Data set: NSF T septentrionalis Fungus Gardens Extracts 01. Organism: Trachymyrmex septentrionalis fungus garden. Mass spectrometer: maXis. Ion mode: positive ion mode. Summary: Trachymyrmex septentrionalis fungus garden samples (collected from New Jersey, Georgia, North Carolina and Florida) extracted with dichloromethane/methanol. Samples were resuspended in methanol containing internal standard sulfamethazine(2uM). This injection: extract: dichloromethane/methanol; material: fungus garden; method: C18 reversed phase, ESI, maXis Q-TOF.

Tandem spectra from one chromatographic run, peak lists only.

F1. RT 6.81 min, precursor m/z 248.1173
moz: [185.011,186.013,190.155,203.019,207.771,213.091,217.148,221.031,246.255]
i: [451,256,336,715,148,200,380,999,296]

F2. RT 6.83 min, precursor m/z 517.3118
moz: [175.113,193.127,211.133,212.133,229.141,231.156,247.150,288.135,289.118,303.111,311.215,321.168,329.228,339.182,340.178,398.167,421.264,439.264,457.287,462.656,479.255,515.232]
i: [36,74,999,87,540,26,43,33,26,24,49,93,80,132,32,25,26,33,43,39,35,54]

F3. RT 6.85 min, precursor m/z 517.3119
moz: [175.128,193.121,195.008,207.115,211.131,212.135,221.079,229.141,230.144,246.090,247.153,248.113,269.121,271.122,287.134,301.080,307.191,311.217,327.300,340.180,429.116,479.250]
i: [53,150,57,58,999,72,48,646,146,53,70,62,112,49,50,60,47,76,96,54,47,50]

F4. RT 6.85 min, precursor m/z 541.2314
moz: [267.092,276.955,285.100,303.110,305.110,313.107,321.925,343.216,367.183,385.197,413.147,413.235,424.108,429.174,479.261,480.266,495.230,496.230,497.234,513.238,525.203,541.231]
i: [72,17,113,101,21,16,21,18,16,38,114,19,25,30,64,71,192,35,15,39,18,999]

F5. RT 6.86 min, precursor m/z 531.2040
moz: [175.133,237.129,251.137,267.083,268.167,285.102,323.208,324.230,325.233,352.232,370.235,413.147,414.151,431.161,451.215,451.334,452.334,468.237,495.222,496.222,497.245,531.202]
i: [57,60,57,66,146,285,65,225,110,94,86,120,170,76,66,999,172,71,938,78,59,998]

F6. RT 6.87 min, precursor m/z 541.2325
moz: [198.972,220.108,251.055,253.066,261.062,285.098,303.111,353.170,367.185,369.159,380.199,385.183,413.146,414.186,449.148,451.222,470.386,479.259,480.269,495.225,507.280,541.234]
i: [129,56,54,51,52,77,63,47,64,49,60,90,53,77,58,119,67,215,213,132,47,999]

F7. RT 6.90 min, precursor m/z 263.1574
moz: [191.159,207.094,208.096,217.105,261.143,263.158]
i: [95,691,79,61,91,999]

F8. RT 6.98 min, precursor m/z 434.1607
moz: [187.085,209.119,241.135,245.073,251.127,273.135,275.166,275.993,284.887,289.201,292.185,293.125,337.201,337.250,344.226,352.259,353.262,355.280,356.282,391.167,415.178,434.158]
i: [51,71,64,75,49,44,47,53,50,49,50,52,107,80,49,48,48,999,135,78,53,162]

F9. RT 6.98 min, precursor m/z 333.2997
moz: [177.085,191.142,193.095,194.068,194.118,204.094,205.106,223.110,232.166,233.022,233.155,237.165,241.218,259.143,273.183,275.156,276.209,277.199,290.099,293.168,320.092,331.218]
i: [130,282,136,122,276,192,142,999,204,136,362,152,192,152,134,138,120,164,134,162,138,150]

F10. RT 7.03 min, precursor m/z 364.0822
moz: [166.986,168.979,177.067,183.081,198.103,204.048,207.120,210.036,226.100,244.020,260.026,262.022,266.214,286.033,287.042,287.073,288.038,294.030,303.150,317.298,348.034,364.082]
i: [47,43,57,518,45,64,50,46,82,53,231,60,44,380,76,61,53,54,41,53,105,999]

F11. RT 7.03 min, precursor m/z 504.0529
moz: [177.016,189.048,191.064,207.055,219.023,219.055,220.172,235.054,262.098,263.049,264.051,265.044,267.026,293.055,309.161,319.057,321.051,337.068,338.068,339.063,353.192,501.228]
i: [56,171,110,41,54,114,42,401,33,342,71,38,31,45,32,38,35,999,109,162,33,49]

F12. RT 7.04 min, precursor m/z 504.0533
moz: [189.045,190.121,191.061,217.082,219.017,219.058,220.008,223.135,228.231,235.054,236.051,247.211,254.247,263.043,264.051,301.139,303.108,331.127,337.066,338.070,339.066,447.043]
i: [102,78,267,81,83,118,136,71,72,247,87,69,246,132,134,76,82,77,999,152,111,70]

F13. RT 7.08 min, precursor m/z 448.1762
moz: [177.072,179.038,180.047,187.074,191.154,195.084,225.044,247.204,248.156,248.207,258.069,261.071,308.204,333.277,340.142,350.125,375.174,393.192,404.184,405.193,430.328,448.174]
i: [104,77,92,92,96,85,142,579,81,205,162,88,93,104,88,106,79,108,999,472,85,226]

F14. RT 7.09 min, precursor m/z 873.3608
moz: [232.046,361.208,382.194,383.189,404.186,405.188,406.191,448.177,449.178,450.178,451.182,545.287,816.573,871.463]
i: [33,22,45,24,999,339,65,806,217,36,38,24,22,147]

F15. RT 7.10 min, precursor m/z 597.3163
moz: [170.107,211.131,212.131,225.105,229.144,230.152,269.093,277.067,287.102,291.143,295.073,313.092,315.112,317.125,332.127,335.141,351.171,353.154,361.112,539.253,594.486,595.375]
i: [137,836,403,150,303,143,999,181,175,192,137,192,337,217,131,329,139,307,324,293,131,312]

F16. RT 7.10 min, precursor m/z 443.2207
moz: [184.044,210.060,211.058,212.056,226.047,228.069,229.072,247.210,248.211,254.179,254.215,262.023,268.097,269.221,271.081,275.150,285.076,298.110,341.041,382.205,382.317,383.204]
i: [231,963,171,111,145,999,102,757,164,161,117,110,92,104,96,91,107,160,120,914,91,221]

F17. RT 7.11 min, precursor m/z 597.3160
moz: [211.133,225.105,229.140,238.144,255.228,269.089,277.058,287.104,297.234,305.117,313.069,315.111,326.158,335.137,351.170,353.157,361.117,369.174,461.204,480.213,580.864,595.382]
i: [999,292,192,102,159,340,295,105,101,103,102,184,99,261,149,139,720,142,147,111,105,324]

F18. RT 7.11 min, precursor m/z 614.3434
moz: [193.062,211.132,225.103,229.142,255.227,269.092,270.089,275.049,277.064,318.143,319.223,335.139,351.171,353.149,354.152,361.120,362.122,370.182,388.257,404.189,461.237,479.216]
i: [128,999,309,564,153,843,126,135,142,120,175,361,160,208,121,427,125,152,140,133,142,402]

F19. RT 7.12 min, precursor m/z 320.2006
moz: [168.996,171.068,179.083,180.070,180.207,181.064,187.108,187.152,189.107,209.098,215.179,216.180,220.020,225.132,226.253,255.037,257.220,265.267,272.029,272.062,275.194,318.318]
i: [142,402,120,999,182,157,135,157,133,169,105,144,122,105,123,177,105,105,111,131,108,166]

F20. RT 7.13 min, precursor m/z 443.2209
moz: [183.140,184.043,185.044,191.020,198.062,208.140,209.982,210.059,211.063,228.068,229.073,233.162,254.178,255.175,270.083,272.061,284.099,302.042,314.134,382.204,383.210,384.212]
i: [39,212,43,34,149,36,37,887,107,704,78,34,97,53,69,79,51,33,34,999,152,35]

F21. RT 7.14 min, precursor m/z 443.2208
moz: [184.041,198.061,210.059,211.057,212.053,227.997,228.068,229.074,236.004,249.007,254.176,264.018,272.063,273.144,291.141,326.138,331.136,361.132,382.203,383.207,419.044,438.171]
i: [267,118,819,55,39,35,947,104,45,45,106,49,42,40,36,37,141,42,999,190,61,61]

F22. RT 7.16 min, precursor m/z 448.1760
moz: [180.079,189.138,200.051,212.988,232.044,237.072,240.133,246.007,247.008,256.201,264.019,279.171,285.138,291.093,334.030,359.121,404.185,405.191,406.184,422.083,422.216,448.175]
i: [31,28,33,28,68,28,27,40,30,35,53,32,28,41,32,30,999,241,70,28,34,910]

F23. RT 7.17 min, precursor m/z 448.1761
moz: [169.992,209.995,218.088,232.041,233.043,234.036,235.113,249.023,254.031,273.066,274.051,284.025,336.021,337.138,356.156,384.202,404.187,404.274,405.190,406.191,448.176]
i: [18,21,17,44,15,21,25,16,16,18,15,15,20,18,17,22,717,15,191,29,999]

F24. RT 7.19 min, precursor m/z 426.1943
moz: [181.124,184.044,191.145,192.144,193.101,198.060,210.059,212.173,222.112,228.067,254.177,256.061,263.122,272.061,287.110,299.147,324.319,342.153,358.232,382.203,383.337,423.320]
i: [161,286,174,150,130,312,999,153,168,831,292,153,159,570,131,181,207,151,158,242,153,161]

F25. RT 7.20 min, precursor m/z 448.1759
moz: [173.132,232.044,404.186,405.189,406.184,448.176]
i: [16,41,785,191,64,999]

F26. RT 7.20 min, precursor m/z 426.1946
moz: [184.039,186.142,198.059,210.033,210.059,211.063,219.085,225.042,228.071,229.070,254.176,272.056,272.120,273.077,275.064,284.094,300.162,324.325,326.145,382.205,424.304,424.353]
i: [307,93,269,93,717,138,100,88,937,110,255,999,141,124,91,86,95,182,102,458,103,95]

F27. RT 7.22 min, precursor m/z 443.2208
moz: [172.041,179.088,184.042,198.062,210.059,210.146,211.059,212.053,226.178,228.068,229.073,254.173,255.176,272.058,273.062,274.058,288.100,349.211,382.204,383.208,384.203,393.192]
i: [32,29,213,89,999,33,58,40,43,735,55,96,92,810,83,34,28,29,721,213,87,29]

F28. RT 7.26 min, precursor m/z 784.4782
moz: [359.298,404.185,405.187,427.209,448.176,449.180,450.176,765.354]
i: [27,339,89,32,999,302,55,23]

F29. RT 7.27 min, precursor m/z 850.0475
moz: [272.061,273.059,325.268,347.292,348.299,382.203,394.271,404.179,421.186,422.087,427.209,448.178,507.004,518.134,613.346,644.368,751.514,752.510,753.528,807.999,808.996,810.002]
i: [53,52,46,104,41,85,31,25,28,46,289,129,24,26,27,25,102,29,25,999,174,50]

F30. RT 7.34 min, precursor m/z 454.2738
moz: [238.102,239.143,240.146,241.152,246.151,247.104,281.149,329.153]
i: [125,999,250,30,21,49,43,48]

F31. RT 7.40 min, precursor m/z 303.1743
moz: [173.128,177.164,181.069,185.132,188.164,188.782,189.091,190.098,195.113,196.079,201.165,203.181,212.239,222.076,223.109,223.183,224.114,229.199,240.251,257.231,258.108,287.039]
i: [332,357,442,434,179,213,323,553,272,323,523,327,357,349,791,353,999,336,225,272,336,259]

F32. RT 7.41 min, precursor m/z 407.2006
moz: [180.022,191.142,192.145,199.072,210.129,225.090,226.094,226.119,238.120,239.143,240.151,245.018,251.105,252.112,303.137,303.221,304.141,318.212,329.156,330.154,404.330,407.205]
i: [81,810,75,129,110,361,169,73,76,604,93,75,767,165,999,171,197,94,304,75,84,244]

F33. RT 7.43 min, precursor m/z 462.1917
moz: [183.164,186.137,200.097,207.071,213.111,237.074,246.170,247.120,280.222,294.115,305.156,333.281,357.281,358.121,365.240,415.196,418.203,419.199,420.201,427.276,441.351,462.197]
i: [71,99,92,79,78,108,74,85,76,89,79,110,105,92,120,90,999,125,93,73,71,454]

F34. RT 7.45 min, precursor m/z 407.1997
moz: [191.138,193.066,225.089,226.086,237.125,239.145,241.114,251.106,252.107,253.118,267.196,278.115,303.138,303.218,304.141,329.151,329.232,330.156,370.156,386.274,391.174,407.201]
i: [91,81,217,64,44,118,46,550,72,68,48,62,999,64,143,235,81,92,44,46,66,196]

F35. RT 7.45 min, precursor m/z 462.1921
moz: [208.137,215.017,226.107,248.117,253.177,262.172,273.148,277.216,278.214,284.048,285.240,301.220,341.151,344.151,347.294,365.675,399.325,418.201,419.205,444.330,445.209,462.190]
i: [110,66,71,66,76,117,66,276,119,69,58,114,64,90,150,78,129,536,70,73,66,999]

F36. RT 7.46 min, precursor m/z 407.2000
moz: [174.056,191.141,192.145,211.131,225.094,228.130,238.209,239.142,240.144,241.157,246.101,251.107,252.108,303.141,303.222,304.143,311.222,329.157,329.233,330.159,391.186,407.199]
i: [116,176,113,134,545,119,159,160,140,101,169,999,118,488,130,223,160,810,206,219,105,530]

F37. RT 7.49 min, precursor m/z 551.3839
moz: [188.070,189.075,205.101,210.055,212.065,217.099,227.082,237.141,239.129,271.274,275.121,290.243,339.344,347.292,348.289,381.087,413.325,429.279,460.313,473.321,499.825,549.365]
i: [999,179,164,75,87,69,68,99,67,66,66,130,92,179,103,104,102,166,61,64,80,85]

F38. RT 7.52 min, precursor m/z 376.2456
moz: [204.103,228.161,241.049,246.142,247.083,262.318,264.124,266.128,309.125,310.309,311.317,312.310,316.230,317.241,319.238,334.203,336.125,341.181,356.267,359.190,359.209,376.248]
i: [140,104,97,97,118,51,501,165,145,243,195,43,411,86,143,83,106,82,95,72,97,999]

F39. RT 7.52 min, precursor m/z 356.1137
moz: [175.120,179.995,188.111,189.126,206.005,221.085,229.070,266.062,287.143,295.262,300.053,301.064,302.056,308.318,322.130,323.144,324.319,337.209,337.330,342.180,354.319,356.113]
i: [58,59,39,193,44,35,36,93,121,46,320,55,75,52,44,55,73,40,35,42,42,999]

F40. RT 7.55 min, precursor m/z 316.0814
moz: [165.974,166.982,167.996,179.991,183.121,192.145,201.125,205.062,206.006,209.099,224.084,225.085,241.049,243.232,254.195,260.018,261.020,262.010,283.101,299.135,304.209,316.081]
i: [46,121,35,40,40,37,38,46,49,45,46,44,43,41,64,999,158,79,53,42,48,280]

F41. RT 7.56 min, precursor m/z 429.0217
moz: [167.994,234.041,262.035,263.040,264.030]
i: [103,68,999,163,92]

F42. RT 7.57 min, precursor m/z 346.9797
moz: [179.993,180.994,181.992,193.122,201.159,203.069,215.179,216.189,219.126,221.113,231.085,238.049,245.122,259.144,279.169,288.201,304.185,315.097,330.047,341.120,344.326]
i: [999,137,122,38,35,36,34,25,43,35,24,41,34,20,50,42,29,58,35,42,27]

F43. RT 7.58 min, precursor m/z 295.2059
moz: [175.110,194.094,204.088,209.095,219.140,224.117,235.078,239.141,239.928,240.146,254.244,279.164,280.020,280.176,282.174,293.218]
i: [51,79,75,53,109,65,68,999,40,243,98,43,30,97,60,73]

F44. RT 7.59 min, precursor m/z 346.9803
moz: [179.995,180.190,180.996,181.987,203.108,225.125,241.030,259.239,271.259,285.218,293.203,306.003,344.326,345.337]
i: [999,36,185,160,70,52,62,70,99,86,107,72,92,139]

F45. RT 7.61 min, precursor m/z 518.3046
moz: [188.144,189.140,203.106,216.133,228.101,232.131,235.121,254.114,287.144,290.047,308.200,310.181,311.180,336.194,337.202,391.204,403.262,412.265,414.243,415.246,440.260,518.307]
i: [611,40,32,35,227,63,34,31,153,36,77,573,162,88,88,130,47,41,999,347,35,49]

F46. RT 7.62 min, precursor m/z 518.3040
moz: [188.143,189.142,211.071,216.136,228.103,254.116,287.145,288.140,308.199,310.181,310.282,311.180,336.197,337.194,362.222,391.203,392.203,414.243,415.243,416.247,440.264,518.301]
i: [332,66,46,60,106,82,89,62,80,609,28,130,127,41,29,77,47,999,275,32,44,58]

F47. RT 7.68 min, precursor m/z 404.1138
moz: [179.993,191.138,208.089,223.111,224.112,232.127,237.129,238.101,238.132,239.146,255.081,265.057,275.238,276.238,300.056,356.112,360.190,360.328,370.128,371.136,402.333,404.114]
i: [120,218,188,304,141,127,333,193,442,192,102,179,712,273,192,100,130,260,999,182,322,952]

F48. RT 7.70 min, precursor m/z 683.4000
moz: [166.987,193.120,194.115,211.133,229.144,252.136,255.230,255.245,309.280,329.175,329.231,339.182,350.182,359.184,392.165,457.276,465.278,551.296,597.946,681.331,681.413,681.463]
i: [163,218,225,624,999,141,199,185,299,146,183,202,163,174,136,136,147,205,147,166,321,136]

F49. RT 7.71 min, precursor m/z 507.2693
moz: [203.113,206.122,243.032,249.112,259.001,260.011,267.181,268.209,311.198,324.079,353.207,359.180,365.018,377.143,377.201,425.278,425.987,426.990,427.330,427.987,466.330,507.272]
i: [35,31,32,143,115,48,34,31,39,32,30,34,34,34,51,30,385,135,49,50,46,999]

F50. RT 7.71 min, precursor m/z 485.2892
moz: [181.003,191.102,222.080,229.107,240.095,249.106,251.080,269.190,271.203,299.150,302.984,312.208,318.222,319.237,333.155,340.065,373.157,377.185,385.065,386.065,433.264,466.377]
i: [479,999,664,800,636,650,807,609,472,472,493,513,581,547,458,465,458,458,657,581,547,520]

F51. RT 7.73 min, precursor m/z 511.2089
moz: [173.137,183.063,211.131,229.088,232.010,255.152,258.130,277.061,313.207,323.125,347.300,391.150,417.183,425.988,427.992,431.276,435.206,447.295,487.133,505.331,508.278,511.208]
i: [66,119,66,58,53,62,58,150,58,57,77,75,57,136,80,55,73,92,55,88,103,999]

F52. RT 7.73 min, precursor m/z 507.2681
moz: [170.085,175.082,203.073,225.966,239.084,249.118,275.281,285.185,297.305,321.178,329.152,337.176,355.196,359.182,361.316,383.198,425.991,427.350,467.324,469.252,481.266,507.271]
i: [107,97,133,104,108,277,104,110,118,95,132,107,118,107,99,108,193,127,95,127,166,999]

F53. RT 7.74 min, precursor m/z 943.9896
moz: [193.124,341.193,359.192,360.193,377.199,395.213,511.205,604.326,617.429,643.408,644.411,661.413,662.416,663.433,665.428,678.298,679.427,680.426,682.638,836.246,940.488,943.989]
i: [86,91,140,101,504,114,71,68,64,534,148,999,250,86,65,66,306,125,75,145,78,135]

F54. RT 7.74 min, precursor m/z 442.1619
moz: [179.992,198.093,207.004,207.987,209.096,225.074,232.982,236.003,245.029,266.130,278.004,279.004,280.010,287.142,303.181,327.103,360.083,361.086,362.077,375.146,424.329,442.163]
i: [48,42,116,84,65,47,56,55,105,43,780,186,93,237,42,181,999,373,65,45,48,248]

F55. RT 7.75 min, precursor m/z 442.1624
moz: [181.105,191.104,207.990,232.981,246.033,251.147,254.211,274.207,278.005,280.003,284.064,311.140,314.155,327.102,329.195,360.083,361.086,362.070,374.103,390.316,409.183,442.159]
i: [78,141,90,108,81,128,130,102,972,89,80,103,79,145,173,999,145,165,80,98,79,87]

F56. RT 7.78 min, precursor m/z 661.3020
moz: [207.114,297.271,309.280,340.174,359.189,361.314,375.194,378.198,434.152,455.139,456.136,484.311,605.239,606.248,625.020,633.301,634.305,641.328,643.401,659.271,659.351,661.302]
i: [7,7,10,7,11,7,7,10,6,65,11,9,105,29,7,19,13,7,7,6,8,999]

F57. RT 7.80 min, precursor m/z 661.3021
moz: [294.198,297.275,299.206,307.258,309.275,349.213,362.342,379.070,411.232,419.240,441.295,446.275,455.128,456.158,491.237,605.232,606.238,632.869,638.887,642.367,659.463,661.305]
i: [29,57,29,34,34,34,58,31,33,30,32,30,105,32,40,132,59,31,31,29,37,999]

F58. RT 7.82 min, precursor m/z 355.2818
moz: [183.117,200.202,207.988,208.091,212.217,225.089,275.045,300.299,314.251,315.050,317.205,321.164,330.232,335.197,343.063,353.360,355.282]
i: [122,84,74,139,99,79,120,87,62,50,84,85,83,95,92,140,999]

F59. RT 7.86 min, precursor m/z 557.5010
moz: [177.091,191.106,227.165,234.995,245.170,269.262,290.245,291.250,292.233,307.199,307.219,331.300,354.106,354.329,359.295,373.228,391.323,425.242,443.163,500.291,554.374,555.346]
i: [27,63,29,29,35,28,999,134,52,31,25,32,27,52,130,29,26,26,28,27,45,32]

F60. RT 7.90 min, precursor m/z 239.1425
moz: [163.050,165.071,166.071,168.054,171.086,179.085,180.903,181.068,182.074,183.078,184.084,185.092,224.128,227.074]
i: [113,365,220,87,116,96,57,112,374,999,382,40,127,100]

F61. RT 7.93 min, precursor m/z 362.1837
moz: [185.014,193.121,203.026,207.076,221.028,234.119,239.114,243.126,248.117,257.122,258.122,267.090,268.094,268.303,283.261,285.101,298.157,303.109,312.138,331.073,360.367,362.181]
i: [111,101,142,446,183,94,99,124,382,350,90,119,147,138,111,999,205,880,163,181,132,645]

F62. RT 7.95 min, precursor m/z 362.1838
moz: [166.037,207.085,209.800,216.083,226.120,248.117,257.123,267.089,268.294,283.266,285.100,298.159,299.171,302.189,303.109,304.126,312.141,313.138,331.070,341.328,360.355,362.187]
i: [97,105,100,97,223,335,239,226,184,87,579,244,105,135,577,119,199,132,211,105,140,999]

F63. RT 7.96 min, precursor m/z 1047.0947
moz: [291.159,298.165,337.664,360.361,362.182,362.689,363.188,363.693,364.178,373.232,429.298,459.240,490.291,549.357,685.410,707.393,761.321,951.543,1042.546,1043.589,1044.561,1045.560]
i: [28,30,33,38,999,454,118,83,79,45,31,33,29,49,34,87,28,31,34,38,38,49]
